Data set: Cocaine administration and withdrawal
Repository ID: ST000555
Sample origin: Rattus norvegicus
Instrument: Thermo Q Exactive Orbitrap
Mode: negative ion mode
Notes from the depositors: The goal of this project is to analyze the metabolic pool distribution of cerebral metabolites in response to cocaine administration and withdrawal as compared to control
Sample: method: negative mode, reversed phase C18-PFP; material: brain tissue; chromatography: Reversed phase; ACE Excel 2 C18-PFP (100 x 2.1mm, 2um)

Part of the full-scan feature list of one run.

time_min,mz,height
5.18,219.2,8.1e3
5.18,802.3,7.1e3
5.18,452.4,6.8e3
5.18,788.5,6.8e3
5.18,163.1,6.8e3
5.18,652.6,6.4e3
5.18,400.3,6.3e3
5.18,650.4,5.7e3
5.19,861.6,2.4e4
5.19,370.2,1.4e4
5.19,590.3,6.7e3
5.19,752.5,6.2e3
5.20,890.0,1.4e4
5.20,447.3,1.2e4
5.20,377.2,1.0e4
5.20,970.0,9.0e3
5.20,438.4,9.0e3
5.20,490.4,9.0e3
5.20,306.2,8.8e3
5.20,372.2,8.5e3
5.20,626.3,7.8e3
5.20,189.1,7.4e3
5.20,860.5,7.2e3
5.20,879.5,6.7e3
5.20,483.3,6.6e3
5.20,905.4,6.2e3
5.20,417.3,1.7e4
5.20,846.1,1.5e4
5.20,388.3,1.0e4
5.20,395.6,7.5e3
5.20,858.3,7.5e3
5.20,759.5,6.0e3
5.21,563.0,2.0e4
5.21,387.0,1.8e4
5.21,409.3,1.2e4
5.21,961.6,1.2e4
5.21,541.3,1.1e4
5.21,839.0,9.9e3
5.21,453.3,9.8e3
5.21,455.3,8.6e3
